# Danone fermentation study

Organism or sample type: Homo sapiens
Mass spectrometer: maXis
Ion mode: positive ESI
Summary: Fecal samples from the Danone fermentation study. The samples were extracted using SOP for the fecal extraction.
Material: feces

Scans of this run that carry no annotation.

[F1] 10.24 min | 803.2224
<pre>
#1 90.9825 / 3
#2 136.1125 / 5
#3 139.1223 / 3
#4 158.9627 / 5
#5 217.0837 / 3
#6 226.9514 / 42
#7 294.9406 / 12
#8 305.8825 / 3
#9 362.9282 / 9
#10 389.2613 / 3
#11 430.9124 / 19
#12 498.9014 / 10
#13 566.8907 / 4
#14 686.2516 / 3
#15 686.8134 / 7
#16 687.1360 / 9
#17 777.7968 / 4
#18 781.4947 / 3
#19 783.2000 / 5
#20 783.5443 / 5
#21 783.8722 / 6
#22 800.5474 / 5
#23 800.8849 / 4
#24 801.0385 / 3
#25 801.2346 / 8
#26 801.4272 / 3
#27 801.5463 / 8
#28 803.2200 / 100
</pre>

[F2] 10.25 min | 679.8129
<pre>
#1 99.0782 / 22
#2 186.1244 / 49
#3 215.1469 / 26
#4 226.9522 / 23
#5 228.8175 / 32
#6 247.8312 / 77
#7 305.8723 / 22
#8 327.0741 / 23
#9 337.1005 / 25
#10 365.1367 / 25
#11 380.2465 / 46
#12 383.1357 / 29
#13 389.2532 / 37
#14 438.2860 / 30
#15 439.1999 / 27
#16 447.2909 / 37
#17 467.3079 / 33
#18 467.8175 / 22
#19 495.2675 / 25
#20 496.3338 / 27
#21 505.3271 / 41
#22 551.3321 / 35
#23 607.3889 / 27
#24 663.4489 / 70
#25 676.7918 / 100
#26 677.1237 / 75
#27 677.4124 / 79
#28 677.4561 / 74
</pre>

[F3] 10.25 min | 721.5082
<pre>
#1 226.9462 / 4
#2 495.2630 / 4
#3 551.3344 / 3
#4 663.4505 / 8
#5 685.3627 / 5
#6 685.4346 / 100
#7 686.4382 / 10
#8 721.5107 / 15
</pre>

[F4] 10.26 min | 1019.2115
<pre>
#1 226.9523 / 2
#2 329.1918 / 1
#3 355.2505 / 1
#4 389.2485 / 1
#5 430.9169 / 1
#6 447.2941 / 1
#7 621.4067 / 1
#8 679.4659 / 1
#9 685.4269 / 1
#10 737.5060 / 1
#11 853.5956 / 1
#12 911.6351 / 1
#13 994.6823 / 1
#14 995.1804 / 2
#15 995.7029 / 1
#16 1015.2036 / 1
#17 1016.2343 / 2
#18 1016.7363 / 2
#19 1017.2336 / 1
#20 1017.5115 / 1
#21 1017.6827 / 16
#22 1019.2108 / 100
</pre>

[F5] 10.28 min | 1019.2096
<pre>
#1 226.9491 / 1
#2 389.2491 / 1
#3 505.3309 / 1
#4 563.3799 / 1
#5 679.4595 / 1
#6 685.4342 / 1
#7 795.5544 / 1
#8 994.6826 / 1
#9 995.1781 / 1
#10 995.6776 / 1
#11 1015.7034 / 1
#12 1016.2303 / 2
#13 1016.7299 / 1
#14 1017.2462 / 1
#15 1017.5490 / 1
#16 1017.6829 / 13
#17 1019.2114 / 100
</pre>

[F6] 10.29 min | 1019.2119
<pre>
#1 87.0445 / 1
#2 226.9490 / 1
#3 355.2872 / 1
#4 621.4139 / 1
#5 853.5834 / 1
#6 994.6797 / 1
#7 995.1760 / 1
#8 1015.1987 / 1
#9 1016.2345 / 2
#10 1016.7318 / 3
#11 1017.2349 / 2
#12 1017.4412 / 1
#13 1017.6846 / 11
#14 1019.2115 / 100
</pre>

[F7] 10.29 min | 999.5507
<pre>
#1 158.9640 / 2
#2 226.9509 / 5
#3 337.1045 / 100
#4 338.1062 / 17
#5 339.1067 / 3
#6 362.9296 / 2
#7 685.4357 / 18
#8 686.4410 / 9
#9 687.4635 / 2
</pre>

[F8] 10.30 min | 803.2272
<pre>
#1 90.9786 / 4
#2 136.1112 / 21
#3 137.1204 / 9
#4 140.1446 / 20
#5 141.1091 / 4
#6 158.9650 / 6
#7 215.1705 / 3
#8 226.9530 / 54
#9 313.1984 / 3
#10 362.9236 / 11
#11 430.9187 / 7
#12 431.9157 / 5
#13 498.8828 / 8
#14 499.9029 / 3
#15 602.4105 / 3
#16 686.8217 / 7
#17 687.1339 / 8
#18 687.4785 / 8
#19 687.8004 / 7
#20 750.1862 / 4
#21 782.8685 / 3
#22 784.2023 / 3
#23 787.5303 / 3
#24 799.4682 / 5
#25 800.5401 / 6
#26 801.2209 / 6
#27 801.5496 / 6
#28 803.2282 / 100
</pre>

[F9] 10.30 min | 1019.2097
<pre>
#1 226.9522 / 2
#2 737.5007 / 1
#3 795.5353 / 1
#4 853.5868 / 1
#5 994.6810 / 1
#6 1015.1904 / 1
#7 1016.1433 / 1
#8 1016.2355 / 2
#9 1016.7327 / 3
#10 1017.2362 / 2
#11 1017.5571 / 1
#12 1017.6819 / 9
#13 1019.2105 / 100
</pre>

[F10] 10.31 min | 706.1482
<pre>
#1 158.9636 / 8
#2 226.9507 / 30
#3 294.9360 / 3
#4 362.9226 / 5
#5 365.1352 / 4
#6 430.9162 / 14
#7 498.9089 / 4
#8 663.4339 / 2
#9 686.1167 / 5
#10 686.4656 / 3
#11 686.8033 / 95
#12 687.1373 / 100
#13 687.3142 / 2
#14 687.4042 / 3
#15 687.4725 / 61
#16 687.8047 / 17
#17 688.1465 / 9
#18 688.4783 / 4
#19 704.4720 / 3
#20 706.1481 / 17
</pre>

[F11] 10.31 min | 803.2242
<pre>
#1 90.9755 / 5
#2 132.9868 / 3
#3 136.1092 / 13
#4 137.1102 / 3
#5 140.1451 / 4
#6 158.9621 / 8
#7 170.9470 / 4
#8 226.9494 / 45
#9 228.9547 / 3
#10 294.9443 / 4
#11 347.2291 / 3
#12 362.9215 / 12
#13 430.9085 / 16
#14 498.8994 / 9
#15 499.9126 / 4
#16 566.8946 / 7
#17 686.7947 / 5
#18 687.1353 / 11
#19 687.4695 / 4
#20 688.8312 / 4
#21 783.5149 / 4
#22 800.0250 / 3
#23 800.2200 / 3
#24 800.5396 / 4
#25 801.0481 / 3
#26 801.2311 / 5
#27 801.5672 / 15
#28 803.2222 / 100
</pre>

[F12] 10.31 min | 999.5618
<pre>
#1 216.9225 / 2
#2 226.9501 / 5
#3 337.1038 / 100
#4 337.2391 / 2
#5 338.1078 / 25
#6 339.1061 / 3
#7 430.9118 / 3
#8 685.4390 / 17
#9 686.4308 / 6
#10 686.7945 / 2
#11 687.4362 / 3
</pre>

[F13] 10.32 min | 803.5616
<pre>
#1 90.9774 / 4
#2 136.1109 / 8
#3 156.0167 / 4
#4 158.9645 / 14
#5 226.9521 / 47
#6 227.9511 / 4
#7 244.0916 / 3
#8 362.9266 / 21
#9 387.2420 / 4
#10 430.9089 / 34
#11 496.3247 / 6
#12 498.8989 / 16
#13 500.9607 / 3
#14 566.8877 / 7
#15 634.8882 / 4
#16 687.1469 / 9
#17 737.5160 / 6
#18 773.1373 / 3
#19 782.8351 / 3
#20 783.2023 / 5
#21 799.5326 / 3
#22 800.5386 / 7
#23 801.0601 / 6
#24 801.2295 / 8
#25 801.5936 / 4
#26 801.6542 / 3
#27 801.9077 / 10
#28 803.5560 / 100
</pre>

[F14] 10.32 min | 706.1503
<pre>
#1 158.9630 / 6
#2 226.9501 / 39
#3 337.1060 / 3
#4 362.9234 / 7
#5 365.1390 / 5
#6 430.9109 / 13
#7 498.8975 / 5
#8 566.8957 / 3
#9 686.0966 / 2
#10 686.4465 / 4
#11 686.7085 / 2
#12 686.8017 / 96
#13 687.0643 / 3
#14 687.1395 / 100
#15 687.4738 / 53
#16 687.7153 / 3
#17 687.8040 / 23
#18 688.1459 / 4
#19 688.4608 / 2
#20 702.5190 / 2
#21 704.1498 / 2
#22 706.1458 / 35
</pre>

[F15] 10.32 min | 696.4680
<pre>
#1 90.9765 / 15
#2 158.9601 / 13
#3 197.1023 / 8
#4 200.9582 / 12
#5 216.9203 / 7
#6 218.9191 / 11
#7 226.9521 / 26
#8 244.1694 / 6
#9 246.1562 / 6
#10 362.9221 / 7
#11 389.2566 / 6
#12 496.3377 / 6
#13 559.6113 / 6
#14 560.5148 / 6
#15 611.9299 / 6
#16 628.9879 / 6
#17 673.4349 / 6
#18 692.4700 / 7
#19 692.9316 / 6
#20 693.1380 / 8
#21 693.5099 / 8
#22 694.4925 / 8
#23 694.6755 / 7
#24 696.4672 / 100
</pre>

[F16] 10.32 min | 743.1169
<pre>
#1 200.9626 / 11
#2 213.1082 / 7
#3 226.9478 / 18
#4 260.1540 / 6
#5 265.9614 / 5
#6 267.0438 / 6
#7 363.9289 / 6
#8 401.9065 / 5
#9 430.9103 / 6
#10 672.8614 / 5
#11 686.8029 / 93
#12 687.1368 / 100
#13 687.4748 / 13
#14 687.8060 / 28
#15 688.1367 / 13
#16 688.3361 / 6
#17 713.9947 / 5
#18 720.7935 / 5
#19 721.4839 / 9
#20 725.2197 / 6
#21 739.2020 / 6
#22 739.4745 / 7
#23 739.7649 / 5
#24 739.9086 / 5
#25 740.5850 / 6
#26 740.8665 / 5
#27 741.2252 / 8
#28 741.5819 / 8
</pre>

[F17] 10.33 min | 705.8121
<pre>
#1 90.9768 / 3
#2 158.9643 / 7
#3 226.9508 / 19
#4 294.9402 / 4
#5 362.9236 / 8
#6 365.1345 / 4
#7 430.9164 / 16
#8 498.8921 / 3
#9 566.8983 / 2
#10 686.1124 / 3
#11 686.4537 / 2
#12 686.8033 / 92
#13 687.0676 / 3
#14 687.1404 / 100
#15 687.4750 / 51
#16 687.8069 / 25
#17 688.1379 / 6
#18 702.1279 / 4
#19 705.8140 / 44
</pre>

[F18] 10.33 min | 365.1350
<pre>
#1 90.9769 / 16
#2 158.9618 / 18
#3 159.9678 / 1
#4 160.9701 / 3
#5 161.0170 / 2
#6 162.9978 / 3
#7 172.9781 / 1
#8 184.8871 / 1
#9 226.9500 / 15
#10 227.9346 / 1
#11 227.9646 / 1
#12 229.0011 / 1
#13 229.9931 / 1
#14 243.1033 / 1
#15 260.1259 / 1
#16 294.9309 / 1
#17 294.9546 / 1
#18 297.0005 / 1
#19 298.9716 / 1
#20 325.2023 / 1
#21 363.1926 / 1
#22 363.2424 / 1
#23 365.1355 / 100
</pre>

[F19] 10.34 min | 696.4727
<pre>
#1 87.0425 / 10
#2 90.9778 / 6
#3 99.0831 / 9
#4 158.9652 / 10
#5 185.1219 / 9
#6 216.9213 / 5
#7 226.9501 / 31
#8 353.9134 / 5
#9 362.9291 / 9
#10 420.8807 / 7
#11 430.9257 / 6
#12 431.9121 / 5
#13 488.8756 / 6
#14 490.8996 / 5
#15 496.3363 / 7
#16 525.8812 / 5
#17 652.8338 / 5
#18 675.4350 / 5
#19 681.4623 / 6
#20 692.7873 / 6
#21 693.4836 / 5
#22 694.4978 / 8
#23 694.5375 / 5
#24 694.8274 / 7
#25 696.4709 / 100
</pre>

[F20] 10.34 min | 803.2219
<pre>
#1 90.9759 / 3
#2 136.1125 / 5
#3 137.1161 / 6
#4 158.9641 / 8
#5 159.9695 / 3
#6 226.9505 / 38
#7 252.8770 / 4
#8 285.0913 / 2
#9 294.9365 / 3
#10 322.7066 / 2
#11 362.9265 / 7
#12 363.9282 / 3
#13 430.9171 / 10
#14 498.9028 / 11
#15 566.8809 / 3
#16 686.8068 / 9
#17 687.1389 / 5
#18 687.4628 / 3
#19 735.4758 / 3
#20 744.1926 / 3
#21 749.1968 / 2
#22 757.5009 / 3
#23 795.9165 / 3
#24 799.3480 / 3
#25 799.5258 / 4
#26 800.3691 / 3
#27 801.0161 / 3
#28 803.2255 / 100
</pre>

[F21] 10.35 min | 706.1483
<pre>
#1 90.9770 / 4
#2 158.9648 / 9
#3 226.9494 / 27
#4 294.9361 / 3
#5 362.9258 / 6
#6 365.1357 / 4
#7 430.9132 / 21
#8 431.9186 / 2
#9 498.9013 / 7
#10 566.8747 / 3
#11 686.1116 / 2
#12 686.4531 / 4
#13 686.8047 / 99
#14 687.1389 / 100
#15 687.4682 / 53
#16 687.5822 / 3
#17 687.8072 / 22
#18 688.1450 / 9
#19 704.1592 / 3
#20 704.4737 / 4
#21 706.1474 / 76
</pre>

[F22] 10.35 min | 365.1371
<pre>
#1 90.9758 / 26
#2 91.9731 / 2
#3 158.9634 / 26
#4 159.9632 / 1
#5 160.9641 / 1
#6 161.0201 / 1
#7 162.9984 / 3
#8 163.0717 / 2
#9 226.8994 / 1
#10 226.9525 / 23
#11 227.0464 / 1
#12 227.9589 / 2
#13 228.9579 / 1
#14 229.0031 / 1
#15 237.1835 / 1
#16 243.1037 / 2
#17 252.8661 / 1
#18 289.1404 / 1
#19 296.9827 / 1
#20 297.0698 / 1
#21 298.9966 / 1
#22 299.1205 / 1
#23 346.9761 / 1
#24 356.3635 / 1
#25 362.2480 / 1
#26 363.2355 / 4
#27 363.2928 / 1
#28 365.1364 / 100
</pre>

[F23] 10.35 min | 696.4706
<pre>
#1 87.0452 / 6
#2 132.9878 / 8
#3 158.9637 / 9
#4 200.9502 / 6
#5 216.9195 / 4
#6 226.9473 / 22
#7 245.1052 / 4
#8 266.8356 / 4
#9 294.9375 / 6
#10 337.1136 / 8
#11 362.9272 / 8
#12 369.2302 / 5
#13 412.2789 / 4
#14 420.8793 / 6
#15 420.9249 / 4
#16 430.9113 / 6
#17 467.8589 / 4
#18 495.3169 / 5
#19 688.7985 / 7
#20 690.9040 / 5
#21 692.7866 / 5
#22 692.9628 / 5
#23 693.1360 / 6
#24 693.4618 / 14
#25 694.4778 / 13
#26 694.9620 / 7
#27 696.4684 / 100
</pre>

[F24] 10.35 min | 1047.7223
<pre>
#1 90.9775 / 5
#2 158.9637 / 5
#3 200.1231 / 4
#4 226.9496 / 42
#5 336.9283 / 5
#6 362.9204 / 10
#7 430.9276 / 4
#8 431.9111 / 5
#9 569.0120 / 4
#10 685.4359 / 6
#11 728.8337 / 5
#12 770.8496 / 4
#13 845.7933 / 4
#14 878.8167 / 4
#15 907.8412 / 4
#16 915.3307 / 5
#17 1018.1979 / 11
#18 1018.7128 / 65
#19 1019.2036 / 52
#20 1019.7103 / 18
#21 1020.2127 / 18
#22 1020.5292 / 5
#23 1021.2379 / 4
#24 1024.7032 / 8
#25 1045.2633 / 5
#26 1045.7375 / 5
#27 1045.9987 / 4
#28 1047.7198 / 100
</pre>

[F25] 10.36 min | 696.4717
<pre>
#1 90.9787 / 4
#2 117.0909 / 3
#3 216.9240 / 4
#4 218.9103 / 4
#5 226.9509 / 23
#6 286.8670 / 4
#7 294.9351 / 5
#8 337.0976 / 4
#9 351.7303 / 3
#10 362.9332 / 6
#11 420.8921 / 6
#12 422.8839 / 5
#13 430.9073 / 5
#14 472.9124 / 3
#15 496.8314 / 3
#16 595.4153 / 3
#17 675.4885 / 4
#18 680.2785 / 4
#19 693.4690 / 5
#20 693.5627 / 3
#21 694.4748 / 10
#22 694.7776 / 3
#23 696.4717 / 100
</pre>

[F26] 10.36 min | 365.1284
<pre>
#1 90.9765 / 100
#2 158.9637 / 81
#3 161.0201 / 3
#4 162.9955 / 5
#5 169.0775 / 5
#6 184.8883 / 5
#7 200.8536 / 5
#8 226.9501 / 90
#9 227.2788 / 4
#10 227.9616 / 4
#11 228.9500 / 9
#12 230.9818 / 5
#13 243.0988 / 8
#14 252.8579 / 4
#15 295.0906 / 2
#16 318.2837 / 3
#17 362.0293 / 3
#18 363.2480 / 4
</pre>

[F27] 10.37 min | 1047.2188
<pre>
#1 158.9658 / 10
#2 162.9916 / 5
#3 192.9023 / 5
#4 226.9505 / 47
#5 227.9492 / 5
#6 294.9355 / 11
#7 362.9222 / 9
#8 385.0921 / 5
#9 401.9348 / 5
#10 430.9189 / 14
#11 498.8893 / 6
#12 685.4440 / 5
#13 770.8588 / 6
#14 838.8362 / 9
#15 911.5889 / 5
#16 1017.6837 / 8
#17 1018.1610 / 5
#18 1018.7098 / 36
#19 1019.2185 / 43
#20 1019.6985 / 16
#21 1020.1621 / 5
#22 1020.2252 / 9
#23 1023.7017 / 8
#24 1025.2018 / 6
#25 1044.2009 / 7
#26 1044.2581 / 6
#27 1044.7335 / 7
#28 1047.2142 / 100
</pre>

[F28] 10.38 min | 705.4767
<pre>
#1 90.9765 / 2
#2 158.9635 / 9
#3 226.9505 / 42
#4 294.9447 / 3
#5 298.9732 / 4
#6 362.9238 / 17
#7 365.1323 / 10
#8 430.9127 / 37
#9 445.2753 / 2
#10 498.9016 / 8
#11 554.8703 / 2
#12 566.8870 / 5
#13 677.8785 / 2
#14 686.8032 / 70
#15 687.0668 / 3
#16 687.1400 / 78
#17 687.3882 / 2
#18 687.4747 / 35
#19 687.8065 / 18
#20 688.1411 / 3
#21 690.7760 / 2
#22 702.1348 / 2
#23 703.9585 / 2
#24 705.4774 / 100
</pre>

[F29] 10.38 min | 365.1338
<pre>
#1 90.9775 / 22
#2 145.0303 / 1
#3 158.9645 / 20
#4 159.0013 / 1
#5 159.9681 / 1
#6 162.0164 / 1
#7 162.9998 / 2
#8 176.9761 / 1
#9 202.1451 / 1
#10 223.0891 / 1
#11 225.0551 / 1
#12 226.9514 / 22
#13 227.0085 / 1
#14 227.0329 / 1
#15 227.9548 / 1
#16 228.9572 / 1
#17 243.0914 / 1
#18 299.0419 / 1
#19 317.2158 / 1
#20 320.8615 / 1
#21 362.2316 / 1
#22 363.1803 / 1
#23 363.2438 / 4
#24 365.1366 / 100
</pre>

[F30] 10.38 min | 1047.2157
<pre>
#1 158.9651 / 3
#2 175.0344 / 3
#3 200.9503 / 6
#4 216.9314 / 3
#5 226.9503 / 33
#6 233.1825 / 3
#7 265.9668 / 7
#8 342.1814 / 3
#9 362.9255 / 16
#10 365.1333 / 5
#11 430.9193 / 6
#12 498.8976 / 3
#13 566.8804 / 6
#14 702.8578 / 4
#15 744.8534 / 3
#16 770.8391 / 4
#17 844.9940 / 4
#18 918.2030 / 4
#19 1018.6978 / 26
#20 1019.2141 / 13
#21 1019.7101 / 7
#22 1020.2054 / 9
#23 1023.6735 / 4
#24 1024.2025 / 9
#25 1044.7207 / 8
#26 1045.3367 / 4
#27 1045.5275 / 4
#28 1047.2161 / 100
</pre>
